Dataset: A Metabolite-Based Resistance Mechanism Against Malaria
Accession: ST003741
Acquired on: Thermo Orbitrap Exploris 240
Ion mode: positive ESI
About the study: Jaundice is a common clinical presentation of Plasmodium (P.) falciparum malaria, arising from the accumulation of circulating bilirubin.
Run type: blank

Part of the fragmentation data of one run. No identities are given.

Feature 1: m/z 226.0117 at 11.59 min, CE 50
    93.0607|904
    94.7280|893
    110.8409|894
    143.0593|904
    159.6761|999

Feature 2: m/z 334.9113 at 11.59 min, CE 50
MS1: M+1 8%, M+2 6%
    53.0353|928
    55.9613|914
    198.0226|978
    258.8206|999

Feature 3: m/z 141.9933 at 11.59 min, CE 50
    47.7969|728
    59.9404|999
    104.7826|739

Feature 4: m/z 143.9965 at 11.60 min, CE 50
    60.8333|297
    72.0808|999
    74.0558|248
    77.1721|221
    90.7904|252

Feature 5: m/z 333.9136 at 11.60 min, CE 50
    58.0651|705
    91.0544|999
    92.0577|502
    295.9652|337

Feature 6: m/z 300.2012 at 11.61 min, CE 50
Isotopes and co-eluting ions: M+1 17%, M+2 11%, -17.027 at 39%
    73.9839|958
    89.0600|972
    108.8676|820
    158.9274|999

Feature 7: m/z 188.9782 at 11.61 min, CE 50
    52.2241|862
    69.9715|999

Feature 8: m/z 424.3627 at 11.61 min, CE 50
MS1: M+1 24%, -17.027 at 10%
    62.2563|987
    95.1969|999
    223.1593|998

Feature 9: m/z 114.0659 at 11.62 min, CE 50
    44.0494|969
    70.0654|131
    72.0808|440
    86.0712|148
    114.0658|999

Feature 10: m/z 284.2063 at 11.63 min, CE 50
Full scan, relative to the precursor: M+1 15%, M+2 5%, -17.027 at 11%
    57.1573|999
    73.6973|885
    83.7433|843
    170.3642|826
    216.2567|799

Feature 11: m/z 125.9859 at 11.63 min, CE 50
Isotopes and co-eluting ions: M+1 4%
    47.7805|843
    61.4324|908
    68.8469|762
    75.1148|772
    84.9598|999

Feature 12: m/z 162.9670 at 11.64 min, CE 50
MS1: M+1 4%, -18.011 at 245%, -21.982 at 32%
    41.0595|941
    49.0364|999
    57.3466|869
    85.6273|856
    91.9355|974

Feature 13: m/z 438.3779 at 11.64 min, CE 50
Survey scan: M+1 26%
    59.7332|761
    79.7050|730
    104.3450|748
    158.7674|999
    424.2379|777

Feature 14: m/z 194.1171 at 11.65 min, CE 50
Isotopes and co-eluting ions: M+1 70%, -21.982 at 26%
    58.0653|305
    107.0493|208
    135.0441|999
    194.1170|532

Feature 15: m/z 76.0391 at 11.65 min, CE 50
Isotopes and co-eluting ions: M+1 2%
    66.6614|353
    68.6962|300
    76.0393|999

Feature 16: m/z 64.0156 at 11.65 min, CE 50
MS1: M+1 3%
    55.0388|999

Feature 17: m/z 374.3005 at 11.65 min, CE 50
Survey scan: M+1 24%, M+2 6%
    51.5969|844
    68.4611|749
    70.8255|907
    75.0861|915
    77.7102|846
    94.6738|754
    105.3716|999
    266.1978|821

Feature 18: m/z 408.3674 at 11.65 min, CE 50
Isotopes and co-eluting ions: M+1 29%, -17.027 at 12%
    50.3389|900
    51.7782|853
    71.5880|894
    90.1536|967
    96.9129|999
    227.6180|831
    373.0573|903

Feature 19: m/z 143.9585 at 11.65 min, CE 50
    50.0426|512
    53.4633|417
    65.3366|418
    72.0806|999
    76.5888|485
    100.4407|451
    138.9771|519

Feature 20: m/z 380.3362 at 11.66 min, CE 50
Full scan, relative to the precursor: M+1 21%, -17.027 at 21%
    54.9897|885
    63.7942|987
    65.4725|999
    106.4858|923
    126.2831|914

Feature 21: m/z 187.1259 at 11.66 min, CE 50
    118.9675|547
    119.9748|999
    141.9832|234
    142.9912|190

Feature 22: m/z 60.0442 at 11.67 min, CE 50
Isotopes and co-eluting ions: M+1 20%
    42.0337|22
    43.0178|345
    60.0443|999

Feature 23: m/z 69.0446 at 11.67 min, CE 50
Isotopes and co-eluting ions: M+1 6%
    69.0447|999

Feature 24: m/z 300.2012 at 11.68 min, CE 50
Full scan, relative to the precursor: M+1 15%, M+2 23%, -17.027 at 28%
    61.7828|999
    96.5457|784
    161.7876|915
    274.8532|802

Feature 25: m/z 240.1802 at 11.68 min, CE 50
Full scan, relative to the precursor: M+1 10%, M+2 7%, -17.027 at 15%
    52.0830|779
    56.1729|741
    79.6475|900
    85.5160|745
    89.5753|908
    94.9117|999
    117.2759|755
    121.7472|729
    201.8701|762

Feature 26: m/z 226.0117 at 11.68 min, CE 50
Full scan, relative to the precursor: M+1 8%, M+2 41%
    60.7142|999
    76.9953|971
    78.5521|953
    120.9990|874
    130.3599|857
    166.4719|889

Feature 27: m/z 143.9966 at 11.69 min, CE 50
    45.8327|236
    60.5573|237
    60.7192|243
    72.0809|999
    80.7018|261
    95.1969|293

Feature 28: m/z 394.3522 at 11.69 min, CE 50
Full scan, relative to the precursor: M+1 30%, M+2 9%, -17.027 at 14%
    57.2903|986
    69.8055|842
    94.6141|743
    101.1625|821
    170.3432|933
    178.3985|892
    198.9565|999
    271.8042|924

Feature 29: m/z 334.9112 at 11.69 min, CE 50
    55.4389|853
    58.9483|944
    94.7616|918
    103.2664|999
    115.5803|891
    121.8200|904

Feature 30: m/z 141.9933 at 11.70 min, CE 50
    59.9405|788
    64.3273|747
    100.9670|999

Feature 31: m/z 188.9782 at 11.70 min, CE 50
    75.3176|975
    83.1180|899
    152.2507|999
    176.3637|944
    178.5748|918

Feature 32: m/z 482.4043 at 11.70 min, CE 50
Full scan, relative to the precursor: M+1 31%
    199.1503|999
    199.1911|982

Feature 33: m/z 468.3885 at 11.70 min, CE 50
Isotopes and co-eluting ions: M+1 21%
    57.4669|919
    106.4547|999
    149.4528|895
    200.9573|902
    318.3422|927
    394.3870|972

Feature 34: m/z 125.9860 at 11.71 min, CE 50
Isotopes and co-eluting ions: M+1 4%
    41.5337|442
    42.8547|499
    44.3843|518
    58.3586|440
    62.3702|449
    84.9595|999
    91.7956|465

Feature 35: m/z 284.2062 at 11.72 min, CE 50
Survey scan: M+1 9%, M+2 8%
    69.3459|873
    80.3019|927
    94.5048|934
    96.0403|955
    218.3822|999

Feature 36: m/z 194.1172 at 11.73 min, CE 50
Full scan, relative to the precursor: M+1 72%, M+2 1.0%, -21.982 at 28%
    58.0651|252
    94.9429|62
    107.0489|318
    135.0438|999
    194.1178|532

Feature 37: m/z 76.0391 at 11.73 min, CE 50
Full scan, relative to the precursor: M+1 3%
    40.5400|359
    46.5067|291
    50.6291|347
    64.8511|285
    65.2675|289
    76.0395|999

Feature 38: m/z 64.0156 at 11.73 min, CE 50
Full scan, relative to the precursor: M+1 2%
    40.5646|946
    56.9058|999

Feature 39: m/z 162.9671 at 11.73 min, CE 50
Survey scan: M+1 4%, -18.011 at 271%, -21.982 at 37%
    51.0459|999
    101.8207|988

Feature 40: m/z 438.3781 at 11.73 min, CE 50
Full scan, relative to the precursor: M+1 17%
    64.0719|999
    77.9821|939
    82.0374|849
    87.1123|879
    89.0600|916
    103.0375|909
    146.0323|958
    146.1219|862
    175.2135|845
    183.8610|841
    203.9546|948
    331.8922|931
    369.3033|939
    430.0975|860

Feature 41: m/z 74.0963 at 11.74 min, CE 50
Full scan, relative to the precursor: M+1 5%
    46.0651|99
    74.0964|999

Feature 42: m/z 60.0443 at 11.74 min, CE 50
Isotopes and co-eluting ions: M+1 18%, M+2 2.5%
    42.0338|22
    43.0178|359
    60.0443|999

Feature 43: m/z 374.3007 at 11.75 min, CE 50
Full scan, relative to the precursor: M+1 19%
    50.4040|763
    50.4075|807
    69.2711|845
    98.9063|786
    100.6162|825
    134.7390|836
    141.0190|927
    145.2075|813
    151.0391|787
    208.3311|999

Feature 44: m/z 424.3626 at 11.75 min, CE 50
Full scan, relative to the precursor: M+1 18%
    54.0537|903
    83.7170|836
    95.1630|890
    228.4206|999

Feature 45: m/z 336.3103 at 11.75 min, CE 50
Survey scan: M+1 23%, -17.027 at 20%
    53.6992|848
    61.0971|852
    84.2854|851
    89.2177|924
    117.2645|999

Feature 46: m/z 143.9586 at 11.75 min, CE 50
    72.0807|999
    85.9241|215
    94.7384|203
    103.9830|204
    114.4597|207
    125.4473|208

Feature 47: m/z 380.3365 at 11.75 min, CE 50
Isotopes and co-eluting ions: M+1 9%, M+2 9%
    52.7498|824
    81.4825|817
    89.5005|999
    127.1082|884
    204.6705|938

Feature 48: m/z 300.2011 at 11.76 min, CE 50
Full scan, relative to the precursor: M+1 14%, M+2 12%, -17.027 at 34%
    51.2098|767
    53.1136|730
    60.5983|838
    71.9607|824
    111.8376|844
    125.4878|766
    230.1938|999

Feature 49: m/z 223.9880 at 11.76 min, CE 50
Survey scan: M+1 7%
    54.3855|875
    73.8266|948
    76.2503|878
    80.7023|874
    109.7814|799
    113.2219|845
    214.4739|999

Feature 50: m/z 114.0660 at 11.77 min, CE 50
    44.0494|982
    72.0809|413
    79.9603|147
    114.0662|999

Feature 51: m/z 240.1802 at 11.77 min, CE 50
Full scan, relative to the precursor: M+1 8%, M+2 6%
    50.3356|938
    54.0968|961
    59.6262|999
    66.9368|783
    81.4549|970

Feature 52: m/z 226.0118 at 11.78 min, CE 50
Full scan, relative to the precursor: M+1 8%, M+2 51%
    53.9662|983
    54.9104|953
    68.1838|999

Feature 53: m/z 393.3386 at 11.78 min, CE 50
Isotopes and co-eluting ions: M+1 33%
    118.8692|229
    250.1581|236
    322.2519|999
    390.3845|220

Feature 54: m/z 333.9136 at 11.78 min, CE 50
    52.9539|325
    58.0653|839
    91.0544|999
    92.0574|601
    145.9787|290
    152.1467|316
    187.9486|310

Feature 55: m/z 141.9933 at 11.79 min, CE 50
    50.9242|527
    59.9404|850
    118.9679|999

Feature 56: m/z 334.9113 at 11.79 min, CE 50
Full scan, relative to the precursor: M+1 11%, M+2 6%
    58.7188|805
    58.7766|681
    66.3192|707
    76.7112|757
    94.5311|999

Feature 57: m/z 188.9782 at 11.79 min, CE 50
    43.8346|934
    50.3653|768
    80.8236|905
    105.2060|833
    121.9739|999

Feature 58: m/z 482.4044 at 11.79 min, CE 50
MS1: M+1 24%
    81.7473|729
    159.0375|795
    160.5429|801
    214.8207|999
    301.1773|803

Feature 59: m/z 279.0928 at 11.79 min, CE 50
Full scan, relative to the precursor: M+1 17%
    61.5172|997
    84.9164|874
    110.8030|781
    136.2477|797
    279.0924|999

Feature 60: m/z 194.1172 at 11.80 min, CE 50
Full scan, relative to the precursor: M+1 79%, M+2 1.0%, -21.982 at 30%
    58.0650|358
    107.0493|191
    135.0440|999
    176.2119|66
    194.1170|664

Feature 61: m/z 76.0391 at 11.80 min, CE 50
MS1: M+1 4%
    43.2927|467
    44.8587|448
    50.9475|456
    55.7403|467
    65.5853|478
    74.2138|521
    76.0393|999

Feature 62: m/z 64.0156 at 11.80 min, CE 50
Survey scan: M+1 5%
    40.5796|857
    48.5084|999
    51.7436|998
    56.1548|890
    58.2498|967

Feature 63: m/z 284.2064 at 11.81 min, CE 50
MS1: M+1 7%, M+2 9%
    63.5565|999
    65.3752|964
    85.3694|866
    117.2212|969
    117.9693|998
    134.4848|979

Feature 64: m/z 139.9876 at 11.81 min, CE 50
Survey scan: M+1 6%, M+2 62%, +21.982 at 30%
    57.9348|492
    116.9717|999
    139.9879|291

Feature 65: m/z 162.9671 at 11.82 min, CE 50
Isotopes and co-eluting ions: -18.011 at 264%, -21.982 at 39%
    45.9140|799
    52.8716|986
    65.8851|726
    86.9925|999

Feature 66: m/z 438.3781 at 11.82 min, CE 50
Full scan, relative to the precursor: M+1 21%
    84.5988|990
    88.3730|978
    100.7683|999
    101.0124|801
    383.4494|847

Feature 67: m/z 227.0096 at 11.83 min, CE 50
    75.7391|999
    93.9024|950
    213.5083|996

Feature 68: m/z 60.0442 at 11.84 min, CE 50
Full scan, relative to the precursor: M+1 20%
    42.0336|24
    43.0178|373
    60.0443|999

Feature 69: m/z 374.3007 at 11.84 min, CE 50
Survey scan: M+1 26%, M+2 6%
    55.4422|823
    58.9073|763
    69.2464|748
    140.4508|709
    150.6953|786
    168.8537|793
    270.5273|999

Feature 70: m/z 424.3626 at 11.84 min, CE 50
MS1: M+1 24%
    60.8688|776
    81.3541|999
    110.0179|753
    128.9321|779
    369.6466|764
    382.8461|786
    410.5225|814

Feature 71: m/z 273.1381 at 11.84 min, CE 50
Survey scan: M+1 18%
    144.9027|815
    180.0808|999
    192.9436|779

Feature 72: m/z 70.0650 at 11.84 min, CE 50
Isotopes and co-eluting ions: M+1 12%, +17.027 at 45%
    55.6266|234
    70.0653|999

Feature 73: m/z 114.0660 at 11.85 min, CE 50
    44.0494|992
    72.0809|245
    78.0438|128
    86.0714|154
    114.0660|999

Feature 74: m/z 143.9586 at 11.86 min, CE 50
    65.1979|243
    67.6451|250
    72.0809|999
    84.4835|221
    92.4204|226

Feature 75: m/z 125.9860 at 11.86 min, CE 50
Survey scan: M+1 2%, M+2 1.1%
    41.1977|755
    41.5649|808
    55.7334|730
    55.9220|795
    89.6928|735
    108.0447|999
    120.2439|762
    123.3477|634

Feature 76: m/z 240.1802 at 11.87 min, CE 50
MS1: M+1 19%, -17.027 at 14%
    53.2033|853
    65.5098|990
    66.8671|761
    67.1957|813
    129.3295|819
    204.2755|999

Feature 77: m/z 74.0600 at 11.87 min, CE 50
    46.0651|999
    74.0600|82

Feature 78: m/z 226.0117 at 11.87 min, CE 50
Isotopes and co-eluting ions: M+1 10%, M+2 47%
    52.4601|999
    64.7849|839
    94.4082|974

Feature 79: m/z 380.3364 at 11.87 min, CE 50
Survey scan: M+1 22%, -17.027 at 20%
    61.4909|884
    69.7769|948
    89.4552|962
    157.7835|908
    226.2655|999

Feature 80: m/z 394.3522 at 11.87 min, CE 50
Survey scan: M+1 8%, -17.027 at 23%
    54.7226|905
    68.5938|882
    75.7184|999
    131.8450|927
    227.3454|885

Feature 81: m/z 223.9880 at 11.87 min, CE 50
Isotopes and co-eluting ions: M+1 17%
    74.8810|775
    77.9068|999
    93.0705|865
    148.0349|784

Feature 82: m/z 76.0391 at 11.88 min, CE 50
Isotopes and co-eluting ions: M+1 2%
    40.9696|399
    46.2216|377
    66.9428|373
    76.0393|999

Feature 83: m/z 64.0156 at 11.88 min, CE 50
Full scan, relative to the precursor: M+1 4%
    44.5561|999
    51.0995|980

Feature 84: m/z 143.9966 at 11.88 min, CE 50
    40.8819|289
    51.7745|317
    72.0809|999
    75.0583|385
    102.5962|370
    104.7749|315
    131.2255|343
    141.3657|313

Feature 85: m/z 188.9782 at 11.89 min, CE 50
    42.8908|747
    48.4528|810
    57.7279|999
    167.3286|737
    184.4593|807

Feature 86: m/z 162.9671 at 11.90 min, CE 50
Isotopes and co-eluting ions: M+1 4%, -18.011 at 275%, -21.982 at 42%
    80.1898|841
    87.7745|764
    94.1850|932
    102.2326|888
    106.2280|898
    107.0487|999
    131.8248|929

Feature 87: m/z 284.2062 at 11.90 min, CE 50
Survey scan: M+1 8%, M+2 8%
    51.8194|849
    70.4984|737
    95.1997|999
    154.2533|725
    248.3915|719

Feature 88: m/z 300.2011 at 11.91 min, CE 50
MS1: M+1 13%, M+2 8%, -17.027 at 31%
    70.5880|739
    89.0596|999
    94.1988|895
    203.8988|756
    260.9115|797

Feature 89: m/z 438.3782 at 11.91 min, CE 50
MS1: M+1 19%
    60.4657|784
    85.0276|829
    92.1685|933
    135.1602|923
    146.5798|877
    170.9890|909
    176.4996|999
    238.4752|906

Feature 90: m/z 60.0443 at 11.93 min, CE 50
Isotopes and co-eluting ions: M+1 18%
    42.0337|15
    43.0178|336
    60.0443|999

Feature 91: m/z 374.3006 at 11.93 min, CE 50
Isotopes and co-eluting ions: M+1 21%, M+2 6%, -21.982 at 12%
    116.1831|944
    189.4804|954
    202.0951|999
    217.7611|873
